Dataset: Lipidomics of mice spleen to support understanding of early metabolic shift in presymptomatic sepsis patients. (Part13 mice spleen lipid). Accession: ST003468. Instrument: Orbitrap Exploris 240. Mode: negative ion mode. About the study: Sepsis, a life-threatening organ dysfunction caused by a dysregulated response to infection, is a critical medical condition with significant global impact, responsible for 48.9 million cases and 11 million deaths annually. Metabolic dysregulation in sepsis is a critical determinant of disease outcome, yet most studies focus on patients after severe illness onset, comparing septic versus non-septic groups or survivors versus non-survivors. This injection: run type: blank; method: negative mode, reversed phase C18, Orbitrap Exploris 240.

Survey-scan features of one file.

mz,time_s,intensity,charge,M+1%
1066.068,484,3.3e4,-,-
212.929,484,3.1e4,-,-
644.788,484,2.8e4,-,-
878.214,484,2.5e4,-,-
452.844,484,2.3e4,-,-
1069.070,485,3.9e4,-,-
722.795,485,3.1e4,-,-
203.060,485,2.8e4,-,-
1070.066,486,4.4e4,-,-
1050.151,486,2.8e4,-,-
441.892,486,2.5e4,-,-
696.794,486,2.4e4,-,-
315.075,486,2.4e4,-,-
327.921,487,3.6e4,-,-
1068.070,487,3.1e4,-,-
387.097,487,2.8e4,-,-
585.981,487,2.5e4,-,-
265.887,488,4.0e4,-,-
1045.121,488,2.8e4,-,-
712.776,488,2.6e4,-,-
302.899,488,2.4e4,-,-
744.140,488,2.9e4,-,-
655.158,488,2.7e4,-,-
486.882,489,5.3e4,-,-
267.848,489,3.9e4,-,-
987.523,489,3.2e4,-,-
514.164,490,3.6e4,-,-
492.831,490,3.2e4,-,-
804.196,490,3.0e4,-,-
544.184,490,2.9e4,-,-
506.132,490,2.7e4,-,-
576.174,490,2.7e4,-,-
917.538,490,4.9e4,-,-
627.254,490,3.8e4,-,-
881.565,490,3.7e4,-,-
359.871,490,3.5e4,-,-
305.900,490,2.9e4,-,-
210.884,490,2.6e4,-,-
211.949,490,2.4e4,-,-
238.932,490,2.3e4,-,-
814.593,491,5.5e4,-,-
788.578,491,5.4e4,-,-
1056.518,491,4.8e4,1,102
985.522,491,4.7e4,-,-
521.991,491,3.9e4,-,-
594.122,491,3.6e4,-,-
565.281,491,3.1e4,-,-
507.121,491,3.0e4,-,-
227.491,491,3.0e4,-,-
238.858,491,2.9e4,-,-
562.148,491,2.4e4,-,-
626.253,492,5.8e4,-,-
222.842,492,4.7e4,-,-
279.857,492,3.6e4,-,-
596.009,492,3.5e4,-,-
309.895,492,3.4e4,-,-
450.844,492,2.8e4,-,-
241.057,492,2.5e4,-,-
651.103,492,2.4e4,-,-
864.586,492,2.3e4,-,-
617.226,492,4.0e4,-,-
420.068,492,4.0e4,-,-
1001.567,492,3.8e4,-,-
354.913,492,3.4e4,-,-
247.840,492,3.3e4,-,-
923.550,492,3.2e4,-,-
1001.504,492,3.0e4,-,-
1118.488,492,2.9e4,-,-
315.833,492,2.8e4,-,-
277.821,492,2.7e4,-,-
933.522,492,2.5e4,-,-
1002.580,493,4.5e4,-,-
882.576,493,4.1e4,-,-
1125.507,493,4.1e4,-,-
309.174,493,3.7e4,-,-
227.494,493,3.2e4,-,-
448.100,493,2.9e4,-,-
745.138,493,2.8e4,-,-
238.872,493,2.8e4,-,-
950.559,493,2.4e4,-,-
219.863,494,5.7e4,-,-
988.530,494,5.0e4,-,-
274.960,494,4.9e4,-,-
250.980,494,4.3e4,-,-
319.889,494,3.0e4,-,-
304.940,494,2.9e4,-,-
281.950,494,2.5e4,-,-
243.947,494,2.5e4,-,-
303.913,494,2.3e4,-,-
318.937,494,5.8e4,-,-
550.798,494,5.3e4,-,-
574.177,494,5.2e4,-,-
201.071,494,4.9e4,-,-
299.905,494,3.4e4,-,-
577.084,494,3.4e4,-,-
331.979,494,2.5e4,-,-
342.825,494,2.5e4,-,-
223.848,494,2.4e4,-,-
867.597,495,5.0e4,-,-
323.997,495,3.7e4,-,-
454.134,495,2.9e4,-,-
227.925,495,2.9e4,-,-
246.965,495,2.9e4,-,-
229.881,495,2.7e4,-,-
500.141,496,3.5e4,-,-
458.128,496,2.9e4,-,-
248.850,496,2.4e4,-,-
513.168,496,4.1e4,-,-
730.178,496,3.7e4,-,-
503.066,496,3.2e4,-,-
515.115,496,3.0e4,-,-
225.025,496,2.3e4,-,-
306.909,496,2.3e4,-,-
359.871,497,3.6e4,-,-
505.801,497,3.1e4,3,81
535.289,497,2.4e4,-,-
417.077,498,2.8e4,-,-
495.844,498,4.1e4,-,-
265.886,498,3.9e4,-,-
262.857,498,3.0e4,-,-
367.906,498,2.5e4,-,-
521.846,498,2.3e4,-,-
491.829,499,2.3e4,-,-
393.171,499,2.3e4,-,-
212.929,500,2.7e4,-,-
636.279,500,2.7e4,-,-
214.783,500,2.5e4,-,-
508.816,500,2.3e4,-,-
315.075,500,2.3e4,-,-
564.147,502,2.6e4,-,-
619.223,502,2.8e4,-,-
257.768,502,2.5e4,-,-
254.917,505,2.6e4,-,-
460.875,505,2.7e4,-,-
213.871,506,3.5e4,-,-
731.177,506,2.8e4,-,-
356.911,506,2.3e4,-,-
309.174,507,3.1e4,-,-
564.829,507,3.0e4,-,-
515.115,507,2.6e4,-,-
514.833,507,2.5e4,-,-
379.935,508,2.9e4,-,-
660.824,508,2.8e4,-,-
307.856,508,2.7e4,-,-
281.854,509,2.3e4,-,-
298.156,509,2.4e4,-,-
544.184,509,2.3e4,-,-
246.965,509,2.3e4,-,-
712.775,510,2.9e4,-,-
258.916,510,2.3e4,-,-
616.839,511,2.5e4,-,-
702.749,512,2.3e4,-,-
203.060,513,2.3e4,-,-
588.820,513,2.7e4,-,-
511.962,513,2.6e4,-,-
608.331,513,2.4e4,-,-
450.844,514,2.4e4,-,-
565.281,515,2.4e4,-,-
702.807,515,2.3e4,-,-
353.200,515,2.3e4,-,-
804.197,516,2.4e4,-,-
521.846,517,2.4e4,-,-
621.788,517,2.6e4,-,-
236.759,517,2.5e4,-,-
619.786,518,5.7e4,-,-
585.981,518,3.2e4,-,-
507.121,519,2.8e4,-,-
680.755,519,2.7e4,-,-
284.899,519,2.5e4,-,-
462.116,519,2.3e4,-,-
684.826,519,2.8e4,-,-
254.924,519,2.3e4,-,-
634.760,520,2.8e4,-,-
225.798,521,5.8e4,-,-
227.796,521,3.9e4,-,-
223.899,522,3.0e4,-,-
243.947,522,2.5e4,-,-
320.876,522,2.3e4,-,-
223.848,522,3.1e4,-,-
716.778,522,2.3e4,-,-
582.819,523,2.3e4,-,-
229.881,524,2.3e4,-,-
233.930,525,2.5e4,-,-
355.855,525,2.4e4,-,-
731.177,525,2.8e4,-,-
297.047,526,3.8e4,-,-
379.156,526,2.3e4,-,-
686.772,527,3.1e4,-,-
280.941,527,2.7e4,-,-
696.793,528,2.7e4,-,-
804.197,528,2.7e4,-,-
634.822,528,2.6e4,-,-
314.735,528,2.4e4,-,-
655.159,529,3.0e4,-,-
521.991,529,3.0e4,-,-
281.950,529,2.8e4,-,-
390.873,529,2.9e4,-,-
878.215,529,2.6e4,-,-
387.097,529,2.5e4,-,-
569.846,530,2.8e4,-,-
247.840,530,2.3e4,-,-
748.744,531,2.4e4,-,-
331.979,531,2.3e4,-,-
706.760,532,2.9e4,-,-
253.772,532,2.8e4,-,-
503.066,532,2.8e4,-,-
588.820,532,2.8e4,-,-
515.115,533,2.6e4,-,-
803.196,534,4.5e4,-,-
743.139,534,3.4e4,-,-
755.761,534,2.7e4,-,-
329.085,534,2.7e4,-,-
758.766,534,2.3e4,-,-
272.959,535,3.2e4,-,-
201.822,535,2.3e4,-,-
223.899,538,4.1e4,-,-
362.940,538,3.1e4,-,-
603.810,538,2.7e4,-,-
238.858,538,2.5e4,-,-
491.830,538,2.3e4,-,-
255.770,538,4.3e4,-,-
513.168,538,2.4e4,-,-
256.822,538,2.3e4,-,-
492.832,539,4.0e4,-,-
328.881,539,2.9e4,-,-
544.184,539,2.9e4,-,-
460.875,539,2.5e4,-,-
417.077,539,2.4e4,-,-
457.879,540,3.6e4,-,-
213.870,540,2.6e4,-,-
393.172,540,2.5e4,-,-
223.848,540,2.4e4,-,-
243.956,540,2.3e4,-,-
517.833,540,2.3e4,-,-
359.871,540,3.8e4,-,-
212.929,541,2.8e4,-,-
564.829,541,2.5e4,-,-
693.790,542,2.4e4,-,-
634.762,542,2.9e4,-,-
587.978,542,2.7e4,-,-
504.803,542,2.6e4,-,-
258.916,543,2.5e4,-,-
680.758,543,2.4e4,-,-
331.979,543,2.4e4,-,-
212.911,544,4.5e4,-,-
280.825,544,3.0e4,-,-
877.215,544,2.9e4,-,-
803.196,544,3.6e4,-,-
508.816,544,3.6e4,-,-
314.735,544,3.3e4,-,-
247.840,544,2.7e4,-,-
281.854,544,2.3e4,-,-
650.798,545,2.3e4,-,-
367.906,546,2.9e4,-,-
495.108,547,5.5e4,-,-
577.084,547,2.6e4,-,-
706.758,547,2.3e4,-,-
608.331,548,4.1e4,-,-
420.068,548,3.1e4,-,-
731.177,548,2.7e4,-,-
356.910,548,2.4e4,-,-
212.929,548,2.4e4,-,-
686.772,548,2.4e4,-,-
458.128,548,2.4e4,-,-
836.779,548,2.4e4,-,-
441.892,548,3.7e4,-,-
565.281,548,3.4e4,-,-
393.171,548,3.0e4,-,-
436.877,548,2.6e4,-,-
241.056,548,2.6e4,-,-
576.174,549,3.5e4,-,-
462.879,549,3.4e4,-,-
514.833,549,3.3e4,-,-
712.774,549,3.1e4,-,-
530.867,549,2.3e4,-,-
790.782,550,3.2e4,-,-
384.161,550,2.8e4,-,-
208.936,550,2.7e4,-,-
492.362,550,4.0e4,-,-
448.099,550,3.2e4,-,-
305.215,550,3.2e4,-,-
238.871,550,2.4e4,-,-
620.219,550,2.4e4,-,-
247.983,550,2.4e4,-,-
258.916,550,2.3e4,-,-
322.845,550,2.3e4,-,-
309.174,551,5.2e4,-,-
278.908,551,5.1e4,-,-
576.802,551,4.5e4,-,-
208.977,551,4.3e4,-,-
389.891,551,3.6e4,-,-
644.788,551,3.5e4,-,-
440.829,551,2.9e4,-,-
243.947,551,2.9e4,-,-
560.885,551,2.7e4,-,-
277.184,552,5.0e4,-,-
456.132,552,4.3e4,-,-
722.795,552,4.1e4,-,-
305.927,552,4.0e4,-,-
660.825,552,3.6e4,-,-
281.950,552,3.5e4,-,-
655.159,552,3.4e4,-,-
238.932,552,2.6e4,-,-
221.850,552,2.5e4,-,-
574.177,552,3.7e4,-,-
395.909,552,3.6e4,-,-
458.861,552,2.9e4,-,-
706.759,552,2.6e4,-,-
212.946,552,2.6e4,-,-
304.925,552,2.5e4,-,-
616.840,552,2.4e4,-,-
654.808,553,5.3e4,-,-
233.915,553,4.2e4,-,-
353.200,553,4.0e4,-,-
213.873,553,4.0e4,-,-
541.839,553,3.8e4,-,-
513.169,553,3.8e4,-,-
488.828,553,3.6e4,-,-
291.200,553,3.3e4,-,-
381.858,553,3.1e4,-,-
582.819,553,2.9e4,-,-
204.940,553,2.8e4,-,-
584.206,553,2.7e4,-,-
588.820,553,2.5e4,-,-
443.831,553,2.5e4,-,-
233.930,553,2.4e4,-,-
500.141,553,2.4e4,-,-
214.783,553,2.3e4,-,-
293.179,554,5.3e4,-,-
379.935,554,3.3e4,-,-
609.827,554,2.8e4,-,-
462.117,554,2.7e4,-,-
446.846,554,5.3e4,-,-
768.791,554,4.9e4,-,-
361.889,554,3.8e4,-,-
323.997,554,3.5e4,-,-
563.832,554,2.3e4,-,-
522.195,555,5.2e4,-,-
273.918,555,4.2e4,-,-
204.957,555,4.1e4,-,-
704.299,555,3.9e4,-,-
222.028,555,3.0e4,-,-
619.223,555,3.0e4,-,-
250.981,555,3.0e4,-,-
227.494,555,3.0e4,-,-
411.881,555,2.8e4,-,-
212.929,555,2.6e4,-,-
227.932,555,2.5e4,-,-
508.816,555,2.4e4,-,-
328.881,555,2.3e4,-,-
628.251,555,2.3e4,-,-
879.215,555,2.3e4,-,-
514.164,556,3.5e4,-,-
507.121,556,3.1e4,-,-
744.139,556,2.3e4,-,-
518.832,556,3.5e4,-,-
564.829,556,3.1e4,-,-
417.078,556,3.0e4,-,-
326.904,557,3.0e4,-,-
259.897,558,2.3e4,-,-
309.895,558,3.4e4,-,-
305.900,558,2.4e4,-,-
232.840,558,2.4e4,-,-
521.991,559,3.6e4,-,-
506.132,559,3.5e4,-,-
515.115,559,3.0e4,-,-
458.129,559,3.0e4,-,-
593.854,559,2.4e4,-,-
450.844,560,2.4e4,-,-
621.789,561,2.5e4,-,-
243.947,562,2.7e4,-,-
241.056,562,2.6e4,-,-
587.978,562,2.5e4,-,-
479.800,562,2.6e4,-,-
379.156,562,2.5e4,-,-
680.757,563,2.7e4,-,-
635.760,563,2.6e4,-,-
224.028,564,2.4e4,-,-
223.848,564,2.3e4,-,-
693.791,564,3.3e4,-,-
432.857,564,2.9e4,-,-
566.146,564,2.4e4,-,-
202.073,566,2.4e4,-,-
804.196,566,2.3e4,-,-
619.223,566,2.3e4,-,-
319.889,567,2.9e4,-,-
233.931,568,2.3e4,-,-
450.845,568,2.6e4,-,-
439.888,569,3.2e4,-,-
240.059,569,3.1e4,-,-
565.281,569,2.4e4,-,-
257.768,570,2.9e4,-,-
208.936,570,2.9e4,-,-
573.789,570,2.8e4,-,-
628.806,571,3.7e4,-,-
551.800,572,3.6e4,-,-
608.331,572,2.8e4,-,-
458.861,572,2.7e4,-,-
251.787,572,2.5e4,-,-
284.899,572,2.5e4,-,-
